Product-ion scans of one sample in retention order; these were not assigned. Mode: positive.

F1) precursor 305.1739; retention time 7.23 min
# mass,Abundance
305.1738,999
151.0755,534
287.1641,461
109.0649,443
259.1690,302
245.1537,267
287.1277,267
173.0966,207
259.1331,201
157.1014,196

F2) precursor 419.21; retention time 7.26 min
# mass,Abundance
419.2079,999
401.2004,302
383.1854,285
355.1915,265
401.1485,231
119.0855,204
157.1017,185
327.1593,182
109.0648,179
337.1805,169

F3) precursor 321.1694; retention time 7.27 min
# mass,Abundance
321.1688,999
261.1483,695
303.1587,650
257.1537,372
275.1641,356
139.0753,311
285.1478,289
243.1374,282
145.1011,253
201.1274,212

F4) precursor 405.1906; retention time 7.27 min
# mass,Abundance
405.1893,999
387.1781,205
341.1752,157
359.1868,120
295.1688,111
323.1640,94
369.1675,93
313.1784,93
281.1546,91
373.1644,87

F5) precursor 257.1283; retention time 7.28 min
# mass,Abundance
257.1305,999
242.1051,636
229.1341,578
228.0889,371
229.0988,343
212.1067,204
200.0949,132
241.0964,98
240.1022,74
184.1124,73

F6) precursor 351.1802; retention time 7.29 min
# mass,Abundance
351.1797,999
333.1697,837
287.1640,658
315.1591,545
305.1747,490
273.1485,361
259.1690,339
119.0855,300
95.0857,299
269.1534,283

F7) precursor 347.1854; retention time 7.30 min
# mass,Abundance
347.1849,999
329.1752,363
301.1796,311
283.1692,268
311.1641,173
301.1431,167
329.1376,156
269.1539,154
287.1646,125
199.1112,124

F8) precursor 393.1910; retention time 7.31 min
# mass,Abundance
393.1900,999
375.1787,271
329.1745,207
347.1861,160
188.1434,156
361.1653,149
107.0855,148
229.1229,143
311.1637,139
357.1702,139

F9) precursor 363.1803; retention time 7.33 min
# mass,Abundance
363.1795,999
345.1700,510
299.1638,363
317.1740,336
327.1593,313
271.1690,195
257.1535,195
285.1480,187
243.1382,151
303.1596,133

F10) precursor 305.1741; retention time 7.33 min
# mass,Abundance
305.1744,999
287.1639,603
173.0963,436
245.1538,357
259.1693,282
269.1534,195
159.1168,192
227.1434,175
241.1588,159
199.1117,157

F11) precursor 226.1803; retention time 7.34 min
# mass,Abundance
226.1804,999
180.1749,674
163.1479,262
81.0701,261
95.0856,250
83.0858,202
107.0857,168
97.1015,160
162.0076,154
121.1009,153

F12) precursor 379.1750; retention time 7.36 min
# mass,Abundance
379.1733,999
361.1647,563
333.1698,356
315.1586,302
343.1543,296
361.2028,271
255.1383,261
301.1430,260
343.1912,224
269.1536,224

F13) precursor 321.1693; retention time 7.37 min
# mass,Abundance
321.1685,999
303.1581,590
275.1638,411
257.1534,391
285.1482,305
303.1948,251
261.1478,233
243.1382,233
159.1172,233
215.1437,223

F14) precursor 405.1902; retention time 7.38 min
# mass,Abundance
405.1896,999
387.1772,234
341.1751,202
369.1679,137
359.1830,134
119.0856,131
387.2264,130
373.1641,125
327.1587,121
171.1160,116

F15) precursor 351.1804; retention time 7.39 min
# mass,Abundance
351.1788,999
333.1689,736
287.1636,609
305.1745,477
315.1581,417
245.1543,359
273.1483,358
259.1697,336
107.0856,331
145.1010,314

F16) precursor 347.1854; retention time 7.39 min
# mass,Abundance
347.1846,999
329.1746,444
283.1686,299
301.1796,249
329.1378,209
311.1635,206
171.1172,149
301.1427,147
159.1173,146
213.1277,129

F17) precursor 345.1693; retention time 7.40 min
# mass,Abundance
345.1684,999
327.1587,265
299.1644,185
281.1537,144
327.1965,82
309.1477,76
285.1481,74
253.1587,74
239.1436,74
271.1694,68

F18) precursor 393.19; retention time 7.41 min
# mass,Abundance
393.1891,999
375.1800,253
329.1746,132
357.1695,122
361.1628,107
315.1584,103
269.1531,100
255.1382,97
119.0853,96
259.1327,81

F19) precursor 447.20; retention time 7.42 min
# mass,Abundance
447.2003,999
145.1341,137
383.1842,118
107.0856,114
95.0855,105
429.1874,104
135.0807,101
119.0854,95
383.2232,93
145.1012,92

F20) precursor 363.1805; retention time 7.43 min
# mass,Abundance
363.1795,999
345.1703,551
317.1749,352
299.1642,340
327.1591,286
285.1487,238
243.1381,202
271.1695,200
157.1016,180
257.1536,163

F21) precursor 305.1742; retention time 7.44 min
# mass,Abundance
305.1741,999
287.1638,519
121.0649,364
259.1692,337
185.0962,251
157.1013,243
245.1534,242
241.1591,212
227.1069,210
269.1535,192

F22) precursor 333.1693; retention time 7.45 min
# mass,Abundance
333.1684,999
315.1585,410
287.1639,328
269.1532,217
315.1953,182
157.1013,180
297.1480,164
171.1171,159
213.1272,151
241.1591,141

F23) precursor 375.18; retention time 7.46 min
# mass,Abundance
375.1785,999
357.1696,228
329.1740,148
311.1638,111
283.1685,106
357.2074,97
343.1595,89
339.1592,83
119.0856,81
171.1169,76

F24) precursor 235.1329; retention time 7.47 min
# mass,Abundance
235.1326,999
179.0705,844
217.1226,621
189.1275,469
175.1120,430
175.0755,321
189.0915,237
161.0966,235
151.0756,228
171.1169,217

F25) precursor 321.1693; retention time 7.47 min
# mass,Abundance
321.1689,999
303.1584,511
275.1640,410
257.1537,386
285.1481,266
243.1379,245
261.1482,214
215.1435,187
229.1591,169
159.1172,167

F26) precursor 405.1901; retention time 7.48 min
# mass,Abundance
389.1980,999
343.1914,993
371.1864,880
389.1504,664
283.1689,652
343.1538,610
325.1790,565
269.1537,554
121.1012,493
157.1014,481

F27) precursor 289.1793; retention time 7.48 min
# mass,Abundance
149.0964,999
289.1793,792
231.1383,693
271.1690,437
213.1277,401
135.0804,208
243.1378,189
229.1587,170
187.1121,158
243.1745,153

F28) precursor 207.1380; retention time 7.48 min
# mass,Abundance
207.1382,999
85.0286,914
123.1169,863
189.1275,320
149.0963,318
147.1169,246
161.0964,209
119.0856,205
109.1013,193
161.1328,188

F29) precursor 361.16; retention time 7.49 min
# mass,Abundance
361.1630,999
343.1539,176
297.1479,172
343.1917,171
315.1588,145
269.1537,118
325.1436,104
301.1425,91
315.1957,84
161.0962,84

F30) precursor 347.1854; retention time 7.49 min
# mass,Abundance
347.1849,999
329.1750,373
301.1799,233
283.1690,159
311.1633,151
119.0856,115
287.1644,115
269.1541,112
159.1169,107
329.1379,103

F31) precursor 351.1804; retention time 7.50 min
# mass,Abundance
351.1793,999
333.1697,685
287.1638,520
315.1586,406
305.1740,361
259.1691,337
245.1535,303
273.1484,298
315.1952,290
119.0855,290

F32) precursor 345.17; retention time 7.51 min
# mass,Abundance
345.1685,999
327.1588,177
299.1639,175
281.1537,99
171.1167,86
253.1588,75
327.1966,74
119.0859,72
225.1277,69
183.1172,66

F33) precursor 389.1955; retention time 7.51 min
# mass,Abundance
389.1953,999
371.1859,266
325.1795,185
343.1903,154
297.1848,117
353.1740,109
311.1635,105
107.0855,102
95.0854,97
283.1689,96

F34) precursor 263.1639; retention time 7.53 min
# mass,Abundance
263.1640,999
245.1539,124
147.0806,118
203.1431,104
161.0964,100
207.1014,92
133.1015,85
189.0910,85
119.0855,85
217.1227,80

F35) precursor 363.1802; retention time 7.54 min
# mass,Abundance
363.1792,999
345.1696,386
299.1637,285
327.1582,235
317.1748,210
285.1487,182
271.1690,160
239.1431,146
257.1534,146
281.1534,138

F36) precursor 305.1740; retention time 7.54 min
# mass,Abundance
305.1744,999
287.1640,551
259.1693,434
241.1589,212
245.1540,210
171.1173,176
157.1015,175
296.1926,174
287.1275,167
259.1348,159

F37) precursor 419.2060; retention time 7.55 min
# mass,Abundance
419.2056,999
401.1954,315
355.1911,221
383.1861,179
373.2008,157
119.0857,128
177.0913,127
81.0700,121
95.0855,121
133.1014,120

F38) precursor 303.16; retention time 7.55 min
# mass,Abundance
303.1582,999
285.1483,609
247.0959,350
257.1536,330
243.1380,257
267.1380,183
239.1429,180
197.1325,177
187.0758,170
157.1015,149

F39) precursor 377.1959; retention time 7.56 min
# mass,Abundance
377.1952,999
359.1859,446
313.1790,374
341.1747,267
331.1909,246
359.1480,228
171.1169,199
331.1537,196
119.0857,196
107.0855,184

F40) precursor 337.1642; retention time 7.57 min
# mass,Abundance
337.1633,999
319.1538,665
273.1485,592
319.1902,531
291.1590,363
231.1387,359
217.1226,349
245.1528,345
259.1315,323
95.0855,301

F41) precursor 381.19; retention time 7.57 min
# mass,Abundance
381.1889,999
135.0807,814
317.1747,783
345.1708,733
173.0961,706
363.1816,679
109.0648,664
119.0857,636
145.1015,632
161.0967,616

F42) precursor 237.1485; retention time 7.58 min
# mass,Abundance
237.1483,999
123.0805,269
219.1384,251
177.1276,197
191.1434,145
159.1170,136
163.1117,129
125.0963,127
177.0917,125
107.0857,112

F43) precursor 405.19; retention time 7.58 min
# mass,Abundance
405.1892,999
387.1794,181
341.1746,168
359.1850,154
145.1012,121
119.0855,118
93.0699,105
369.2068,102
105.0700,100
81.0701,98

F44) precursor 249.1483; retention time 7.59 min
# mass,Abundance
95.0492,999
249.1488,405
231.1382,143
111.0805,118
189.1274,109
203.1433,107
207.1386,100
153.0912,100
107.0856,94
161.0963,84

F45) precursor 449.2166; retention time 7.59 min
# mass,Abundance
431.2065,999
413.1957,740
107.0855,701
133.1011,611
95.0857,607
119.0855,598
95.0495,597
123.0807,579
135.0809,561
385.2015,548

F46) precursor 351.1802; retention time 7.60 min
# mass,Abundance
351.1790,999
333.1694,909
287.1634,580
315.1583,512
305.1741,477
245.1543,392
273.1483,382
107.0857,345
119.0856,330
259.1697,329

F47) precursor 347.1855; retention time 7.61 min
# mass,Abundance
347.1849,999
329.1745,431
283.1692,300
301.1792,287
311.1632,175
287.1636,146
157.1012,137
269.1538,135
107.0857,130
95.0855,129

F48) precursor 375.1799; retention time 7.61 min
# mass,Abundance
375.1785,999
357.1693,180
329.1742,126
311.1635,116
357.2070,97
269.1534,93
339.1597,86
119.0854,78
283.1686,77
157.1012,72

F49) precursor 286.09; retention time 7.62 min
# mass,Abundance
250.1121,999
194.0497,587
182.0494,108
248.0952,56
223.1327,53
268.1340,50
245.1143,44
251.1642,40
167.1061,36
173.0967,35

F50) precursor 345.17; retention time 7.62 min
# mass,Abundance
345.1682,999
299.1642,260
327.1587,226
281.1533,106
253.1591,95
121.1011,81
271.1684,66
133.1012,56
169.1012,56
239.1432,51

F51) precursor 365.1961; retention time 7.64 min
# mass,Abundance
347.1856,999
365.1951,930
277.1796,816
301.1793,628
329.1745,539
259.1696,460
283.1688,444
219.1390,365
319.1906,343
231.1742,331

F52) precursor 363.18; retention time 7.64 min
# mass,Abundance
363.1793,999
345.1699,470
299.1639,306
317.1749,288
327.1586,219
95.0855,177
271.1691,171
285.1484,169
303.1589,161
257.1535,160

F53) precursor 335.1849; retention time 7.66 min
# mass,Abundance
335.1844,999
317.1745,568
271.1688,405
289.1791,286
243.1374,274
317.1374,250
299.1635,245
289.1433,242
229.1225,232
145.1013,216

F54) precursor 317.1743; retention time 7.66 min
# mass,Abundance
317.1754,999
299.1648,387
271.1701,362
257.1547,188
183.1168,187
157.1009,180
171.1172,173
197.1329,169
119.0858,161
239.1423,161

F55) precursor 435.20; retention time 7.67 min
# mass,Abundance
435.2018,999
417.1872,198
371.1864,180
95.0494,174
107.0858,170
403.1743,164
121.0648,156
121.1013,152
95.0859,148
133.1014,148

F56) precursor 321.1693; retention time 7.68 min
# mass,Abundance
321.1687,999
303.1584,551
257.1535,340
285.1487,273
275.1639,268
261.1488,222
243.1384,193
201.1273,181
173.1326,172
303.1950,171

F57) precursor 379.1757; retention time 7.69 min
# mass,Abundance
379.1733,999
361.1632,430
315.1585,369
333.1717,283
315.1960,282
361.2032,274
301.1426,263
347.1478,255
343.1532,252
319.1542,219

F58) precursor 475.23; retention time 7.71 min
# mass,Abundance
475.2362,999
457.2213,276
133.1015,233
439.2061,228
393.2047,227
107.0854,215
123.0806,204
119.0858,203
447.3455,200
93.0700,197

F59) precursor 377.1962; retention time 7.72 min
# mass,Abundance
377.1951,999
359.1858,357
341.1749,280
313.1791,239
331.1909,220
299.1631,199
359.1480,177
81.0701,171
295.1680,163
121.1014,155

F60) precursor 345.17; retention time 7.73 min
# mass,Abundance
345.1688,999
327.1590,136
299.1645,129
285.1483,81
281.1533,80
253.1588,63
157.1015,61
309.1479,57
257.1546,55
327.1953,53

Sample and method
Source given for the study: environmental samples
Acquired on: Q Exactive
Extract: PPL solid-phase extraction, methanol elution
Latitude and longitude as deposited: 34.85 N, 121.45 W
Method: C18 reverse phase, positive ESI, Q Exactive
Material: seawater dissolved organic matter
Study: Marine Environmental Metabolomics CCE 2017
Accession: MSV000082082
